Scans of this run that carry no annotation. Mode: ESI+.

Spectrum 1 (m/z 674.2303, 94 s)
616.1756 100
614.1816 30
674.2288 25
557.1665 4

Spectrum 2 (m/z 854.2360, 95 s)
854.2331 100
660.2020 84
616.1765 31
645.1818 5
618.1846 3
617.1751 3
557.1602 3

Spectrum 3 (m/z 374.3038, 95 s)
374.3010 100
314.9877 8
339.2928 7
356.2763 6
357.1795 5
325.2354 5
357.2369 4
356.3442 4
315.1571 3
271.9413 3
97.0785 3
356.2923 2
321.1644 2
283.2586 2
218.1566 2
195.0391 2
87.0465 1
59.0647 1

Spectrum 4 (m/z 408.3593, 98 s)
408.3561 100
59.0637 55
149.0255 13
367.1992 11
150.0272 8
214.2509 6
391.3006 5
251.0479 5
195.0314 5
282.0942 5
373.2798 4
324.2244 4
159.0644 3
279.1652 3
214.1593 3
117.0709 3
391.3293 3
391.3488 3
376.2851 3
293.1681 2
127.0899 2
175.1468 2

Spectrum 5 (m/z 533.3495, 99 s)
533.3480 100
392.2905 37
59.0632 11
451.1690 9
515.3610 4
489.3613 4
492.2348 2
475.2920 2
59.0798 2
391.2888 2
196.0335 2
391.2725 2
431.1901 2
413.1285 1

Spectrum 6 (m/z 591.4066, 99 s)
533.3521 100
591.4055 64
511.4438 21
59.0641 13
494.4115 9
195.0349 8
574.4008 3
531.2289 3

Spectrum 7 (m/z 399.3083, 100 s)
399.3081 100
299.1603 5
256.9630 3
199.0711 3
84.0842 2
336.3225 2
144.1056 2
381.3098 2
129.1022 2
357.2010 1
358.1699 1
381.3271 1
358.2055 1
343.1910 1
189.0963 1
83.0884 1
101.0981 1
59.0714 1
59.0639 1
143.0088 1
319.3066 1
135.1163 1

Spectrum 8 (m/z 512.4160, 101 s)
512.4156 100
495.3900 50
184.0733 29
185.0764 11
186.0780 8
133.0857 7
327.2012 6
89.0614 6
301.2763 4
257.2479 4
407.3358 4
177.1120 3
494.3547 3
221.1386 3
327.2949 2
452.1698 2
213.2216 2

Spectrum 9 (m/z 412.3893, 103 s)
412.3887 100
59.0634 98
395.3147 13
353.2337 9
218.0214 8
293.0106 7
395.2584 6
157.1010 5
395.3881 5
377.2656 4
195.0360 4
217.0176 4
84.0838 4
60.0778 3
237.1985 3
213.1170 3
377.2997 3

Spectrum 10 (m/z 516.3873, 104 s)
516.3872 100
499.3622 31
359.2070 15
457.2901 9
305.2478 5
195.0383 4
261.2200 3
133.0848 3
419.3881 3
121.0648 3
333.2971 2
165.0890 2
475.2070 2
327.2850 2
498.1570 2
177.1118 2
89.0602 1
131.0118 1
71.0906 1
232.9800 1
481.3199 1
167.1065 1

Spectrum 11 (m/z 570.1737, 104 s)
570.1710 100
511.1602 18
376.3188 6
553.4299 4
497.1500 2
371.2269 2
512.3623 1
184.0746 1
568.3721 1
133.0847 1
177.1112 1
376.2838 1
555.1512 1
510.1552 1
482.1225 1

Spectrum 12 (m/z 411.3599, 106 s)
217.0173 100
411.3576 88
59.0632 30
84.0825 9
149.0230 5
394.2261 4
348.3222 4
394.3240 4

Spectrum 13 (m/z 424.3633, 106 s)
407.3367 100
424.3625 63
133.0855 11
239.1473 9
89.0611 9
149.0224 5
177.1115 4
230.2470 4
301.2738 4
406.3333 3
257.2460 3
407.2773 3

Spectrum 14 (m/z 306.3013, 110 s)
289.2733 100
306.2999 18
57.0738 17
71.0892 15
85.1027 14
107.0709 14
127.1499 6
99.1189 5
113.1339 5
89.0610 5
289.1543 3

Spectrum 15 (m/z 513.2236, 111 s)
513.2205 100
184.0726 57
495.3536 24
186.0776 18
232.9820 18
185.0753 18
319.1933 16
104.1079 13
195.0345 10
125.0012 10
510.3544 8
166.0622 5
105.1111 5
492.3386 5
327.2887 4
187.0822 4
329.2943 3
493.3499 3
328.2898 2
258.1094 2
148.8923 2
116.9685 2

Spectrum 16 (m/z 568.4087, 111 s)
510.3539 100
184.0732 15
568.4067 10
492.3427 8
104.1083 3

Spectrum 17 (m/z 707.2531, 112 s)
707.2493 100
427.0101 79
513.3657 21
647.1894 10
324.9076 9
512.3565 9
445.0218 8
510.3511 6
513.2209 5
232.9818 4
604.1981 4
184.0720 4
497.7535 3
566.7957 3
649.1974 3
513.2347 3
647.2710 3
548.8032 2
511.3636 2

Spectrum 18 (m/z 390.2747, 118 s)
390.2764 100
195.0358 41
196.0392 40
116.9682 20
372.0574 16
117.9716 7
134.9787 3
152.9881 2

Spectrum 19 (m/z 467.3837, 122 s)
467.3830 100
59.0636 43
195.0344 4
116.1074 3
407.2397 3
449.3226 2
352.3159 2
389.3019 2
256.2332 2
58.0691 2
175.1091 1
390.2643 1
273.1866 1

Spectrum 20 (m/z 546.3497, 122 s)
195.0355 100
546.3484 31
116.9683 11

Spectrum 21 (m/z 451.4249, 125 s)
352.3221 100
451.4245 69
100.1140 43
391.2668 29
59.0637 24
335.2927 24
195.0357 18
217.0169 13
398.3422 12
415.3486 11
409.2715 9
434.3374 8
393.2236 7
433.2995 6
391.2459 6
257.1649 6
99.0926 6
59.0741 6
409.2892 5
368.1892 5
415.3143 5
196.0410 4

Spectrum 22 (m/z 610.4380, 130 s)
490.2241 100
416.2118 45
489.2203 35
295.1943 34
355.0710 34
184.0735 28
592.5053 23
593.3674 21
354.2274 20
601.9232 18
415.2206 17
232.9857 16
415.0370 16
281.0509 16
592.3756 15
592.4474 15
575.4465 15
569.1663 15
266.9994 14
509.1439 14
575.4969 13
550.2527 13

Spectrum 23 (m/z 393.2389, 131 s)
393.2394 100
149.0233 20
311.1730 18
319.1943 10
195.0364 8
352.1960 7
295.1926 6
310.1711 4
352.2250 4
167.0360 4
232.9857 4
329.1820 4
150.0282 3
199.1483 3
333.1503 2
310.1429 2
113.1333 2
59.0653 2
310.1302 2
310.1806 2
375.3062 2
313.2015 2

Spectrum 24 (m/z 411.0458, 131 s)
217.0179 100
411.0463 19

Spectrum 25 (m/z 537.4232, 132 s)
537.4282 100
59.0645 41
295.1994 23
195.0343 19
519.3857 19
343.1852 16
493.1650 13
519.2973 13
259.0713 11
411.1896 10
59.0763 10
419.2937 10
479.2938 8
457.3441 8
411.1675 7
282.0522 6
501.3854 6
496.2092 6
477.1030 6
477.2007 6
466.3980 6
455.1942 6

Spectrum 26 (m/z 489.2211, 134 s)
489.2239 100
232.9825 38
429.1462 15
295.1940 7
195.0366 5
148.8871 4
237.0856 4
250.9929 4
379.1469 3
319.1949 3
217.0179 3
146.8703 2
431.1765 2
430.3391 2
232.2600 2
411.2894 2
295.2193 1
295.1563 1
59.0622 1
429.2980 1

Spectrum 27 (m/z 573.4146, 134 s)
573.4144 100
453.1815 52
195.0352 44
513.1455 17
379.2905 10
513.2070 9
217.0189 8
471.1949 5
532.2906 4
453.2343 4
384.2536 3
538.3925 3
116.9742 2

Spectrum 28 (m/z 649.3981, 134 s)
649.4052 100
319.1927 40
631.1600 13
616.1793 11
393.2320 10
605.4391 5
337.2069 5
608.3880 5
603.1691 5
621.1697 4
620.1614 4
620.1948 3
608.4081 3
589.1179 3
591.3981 2
587.1813 2
185.0699 2
184.0730 2
545.1728 2

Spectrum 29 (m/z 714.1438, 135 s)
654.1246 100
714.1478 75
610.1468 11
672.1357 10

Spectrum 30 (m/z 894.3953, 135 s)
894.3985 100
638.1591 59
656.1615 12
594.1621 4
626.1492 4
616.1985 2
891.5657 2

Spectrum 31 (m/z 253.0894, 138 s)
195.0361 100
116.9685 84
59.0642 43
253.0887 9
134.9796 8
152.9892 4
114.9511 4

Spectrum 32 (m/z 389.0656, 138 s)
195.0358 100
116.9684 35
371.0541 18
389.0649 7
134.9783 5

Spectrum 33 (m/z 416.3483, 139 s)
59.0641 100
416.3485 55
296.1953 33
399.3196 20
314.9831 15
59.0821 14
195.0387 11
333.2936 11
381.3090 8
255.1952 5
129.0542 5
333.1571 4

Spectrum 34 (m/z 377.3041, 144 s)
377.3025 100
336.1855 93
256.9652 15
334.1695 8
295.1921 4
354.1962 4
59.0662 4

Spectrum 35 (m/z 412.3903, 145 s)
412.3878 100
59.0638 58
376.3162 23
371.2269 15
218.0210 11
217.0198 9
395.2626 7
354.2348 4
394.3042 4
395.3111 3
377.3257 3
293.0055 3
219.0223 2
149.0205 2
157.1001 2
395.3832 2
394.3237 2

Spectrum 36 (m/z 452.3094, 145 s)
452.3135 100
435.3708 22
403.2848 20
280.2983 16
239.1479 15
298.3123 13
434.3140 10
59.0640 8
195.0363 8
266.2825 7
133.0862 7
409.2654 7
435.3340 7
258.2786 6
196.0359 6
321.2129 5
417.3336 5
392.2852 5
89.0626 5
394.2340 3
394.2676 3
435.1535 3

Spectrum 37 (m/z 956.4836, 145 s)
616.1755 100
674.2261 36
956.4890 19
701.4286 8
673.9588 4

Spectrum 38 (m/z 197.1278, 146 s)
116.9692 100
197.1303 53
117.9705 40
113.0348 35
155.0831 35
88.9397 16
114.9519 13
113.9501 13
155.9808 11
84.0824 9
118.9753 8
113.0634 7
155.0564 6
155.1108 6
114.0906 5
111.9287 5
90.9187 4
154.9761 4
137.1100 4
136.9836 4
115.9587 4
55.0243 3

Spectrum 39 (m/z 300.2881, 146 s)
300.2921 100
259.0659 52
187.0017 34
283.1693 33
283.2261 24
89.0621 23
283.1923 22
283.2626 19
242.1385 17
283.1544 13
130.9395 11
195.0323 10
214.9511 9
188.0060 9
59.0734 8
265.1830 8
258.9602 8
96.9517 6
171.0224 6
67.0579 5
265.2271 5
117.0688 5

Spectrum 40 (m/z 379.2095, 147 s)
321.2108 100
149.0235 72
195.0340 22
217.0190 19
338.1864 14
338.2091 14
339.2240 13
143.1559 12
261.1519 11
214.9528 11
101.0595 10
361.3190 7
115.0872 7
318.9743 7
319.1961 7
337.1917 5
279.0995 5
277.1909 5
151.0743 5
253.1248 5
119.0698 4
70.0678 4

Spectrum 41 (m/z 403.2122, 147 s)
321.2096 100
403.2144 34
339.2176 7
362.2348 5

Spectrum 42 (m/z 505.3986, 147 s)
505.4008 100
447.3515 21
59.0632 19
429.3354 11
462.2624 7
167.0289 7
444.2492 4
195.0354 4
464.1504 2
429.3144 2
311.2594 2
461.2404 2
487.2826 1
447.2338 1
181.0439 1

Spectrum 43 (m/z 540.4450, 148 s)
540.4471 100
523.4189 42
480.1972 10
133.0874 7
327.2044 5
89.0608 4
285.2801 4
329.3049 4
177.1140 4
498.2180 2
341.3009 2
538.7078 2
221.1400 2
85.1024 1
479.2000 1
195.0372 1
239.1471 1
522.4760 1

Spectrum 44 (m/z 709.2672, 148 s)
709.2700 100
427.0123 95
324.9099 10
445.0214 10
232.9841 5
649.2044 4

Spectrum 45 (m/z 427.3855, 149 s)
165.0901 100
427.3891 29
205.1218 19
345.2755 10
191.1046 9
412.3367 9
371.2944 8
149.0946 7
163.1102 7
409.3470 6
203.1037 6
175.1100 6
137.0960 6
177.0906 5
231.1391 5
83.0882 5
219.1388 5
303.2281 4
199.1101 4
59.0631 4
331.2618 4
69.0734 4

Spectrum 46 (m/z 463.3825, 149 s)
427.3565 100
463.3849 47
403.2126 40
165.0896 33
445.3662 32
195.0374 8
153.1005 5
149.0948 5
205.1188 5
446.1089 5
217.1200 5
430.0914 4
321.2147 4
97.1064 3
337.1870 3
337.3062 3

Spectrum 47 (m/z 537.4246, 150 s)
59.0624 100
417.2921 98
396.3323 48
479.2222 47
195.0352 37
479.2886 35
461.3592 34
435.2781 33
396.3105 32
321.2084 29
519.4099 24
479.1892 17
519.4307 12

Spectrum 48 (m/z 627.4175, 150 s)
616.1745 100
627.4199 92
557.1581 77
525.3869 49
195.0339 18
498.1497 17
59.0635 12
567.3979 9
59.0698 8
609.3984 7
521.1326 5
609.4370 5
609.1349 4
569.3771 4
565.2210 4
557.2008 4
479.1898 4

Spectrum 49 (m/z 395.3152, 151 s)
395.3158 100
201.0453 93
359.2872 18
354.2349 15
377.3114 14
163.0773 13
140.9880 13
109.1034 10
232.9808 9
293.2080 9
377.3342 9
352.2597 8
339.2520 8
294.0119 8
201.1251 8
195.1192 7
137.0574 7
151.0768 7
57.0733 7
360.2578 7
335.1884 6
312.1434 6

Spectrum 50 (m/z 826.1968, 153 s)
826.2015 100
632.1707 83
616.1765 28
614.1599 3
557.1620 3

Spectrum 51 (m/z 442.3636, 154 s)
59.0638 100
425.3160 88
322.2144 59
389.2534 49
407.2487 22
321.2080 17
327.2896 15
117.0895 14
130.1559 13
425.3054 11
175.1328 11
383.3172 11
382.2463 11
384.3024 5
85.0290 5

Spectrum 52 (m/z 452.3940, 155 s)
435.3667 100
452.3931 58
239.1503 10
133.0873 9
89.0613 8
411.2798 5
308.2945 4
177.1128 4
285.2806 4
258.2784 3
329.3056 3

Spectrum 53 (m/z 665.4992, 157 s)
665.4987 100
656.9857 21
175.1331 10
233.1745 5
657.4851 5
117.0925 4
291.2170 4
407.3008 4
59.0530 4
349.2593 4
523.3835 3
425.3086 3
184.0732 3
157.1213 3
483.3518 3
262.1964 2
500.3839 2
553.3444 2
299.7301 2
556.4078 2
195.0352 1
357.7734 1

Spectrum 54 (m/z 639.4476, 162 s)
639.4504 100
581.3984 10
59.0626 7
579.3387 6
607.3879 4
563.3824 4
577.1948 3
195.0322 3
622.3199 2
621.1802 2
595.1743 2
583.2423 2
579.2783 2
563.5023 2
535.2518 2
445.9776 2
533.2026 1
527.1807 1
185.1379 1
295.1860 1
195.0428 1

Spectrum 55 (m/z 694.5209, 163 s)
694.5206 100
579.5343 15
686.0074 12
175.1326 6
233.1748 6
686.5086 4
117.0912 3
291.2166 3
59.0522 3
465.3412 3
407.3000 2
634.1758 2
349.2583 2
367.2711 2
157.1218 2
616.4611 2
500.3747 2
616.1794 2
692.3276 2
483.3494 2
523.3831 1
99.0828 1

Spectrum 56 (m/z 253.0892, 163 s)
195.0361 100
116.9683 85
59.0643 45
253.0895 8
134.9788 7
114.9528 4
152.9882 3

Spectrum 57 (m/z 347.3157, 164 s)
347.3127 100
195.0339 55
237.0814 31
133.0844 30
312.3040 20
89.0618 19
111.0911 15
95.0877 14
151.0982 14
116.9654 12
59.0622 11
153.1311 11
59.0810 10
264.9556 9
84.0832 5
245.1512 4
57.0733 2

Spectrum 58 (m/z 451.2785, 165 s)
451.2848 100
195.0337 35
434.2916 33
390.9803 28
59.0625 24
309.2102 19
416.3199 15
393.3101 14
130.0824 12
433.3763 11
347.2560 10
149.0263 9
59.0719 5
140.0441 4
374.1031 3

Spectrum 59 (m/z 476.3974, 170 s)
418.3406 100
476.3974 69
400.3356 49
195.0361 30
459.2764 17
393.2213 16
310.1538 15
441.3226 15
177.0921 14
435.2303 13
418.1759 12
403.2000 9
59.0635 9
459.3260 9
387.2114 8
265.1656 8
432.3495 6
313.2780 6
335.1947 6
417.2274 5
350.2080 5
310.1179 5

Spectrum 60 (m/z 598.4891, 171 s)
598.4890 100
581.4622 27
133.0861 4
371.2236 4
89.0610 3
177.1116 3
343.3208 2
538.1852 1
563.3843 1
299.2931 1
581.4035 1
537.4380 1

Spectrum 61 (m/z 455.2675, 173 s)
321.2098 100
455.2680 55
395.2439 19
339.2193 6

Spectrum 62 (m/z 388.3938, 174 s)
195.0349 100
388.3930 63
116.9680 36
371.0534 19
371.3150 14
296.3303 11
129.0548 11
353.3047 5
371.2300 5
283.2643 4
134.9779 4
111.0456 3
91.0569 3

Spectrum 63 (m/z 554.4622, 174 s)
554.4625 100
537.4338 40
371.0999 34
355.0696 30
223.0631 10
281.0504 10
266.9981 8
327.2027 8
133.0861 8
207.0316 4
89.0612 4
519.1384 4
73.0499 3
177.1104 2
297.0826 2
299.2978 2
503.1175 2
493.4135 1
390.9637 1
445.1271 1
537.1431 1
71.0937 1

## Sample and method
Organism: Homo sapiens
Study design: Lipidomics of subcutaneous white adipose tissue biopsies from patients carrying different hormone-sensitive lipase (HSL) variants. The design compares wild type, heterozygous and knockout HSL carriers.
Run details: material: white subcutaneous adipose tissue; method: QTOF positive mode
Project: Metabolomics Workbench ST000662 - GNPS - Lipidomics of hormone-sensitive lipase variants
Accession: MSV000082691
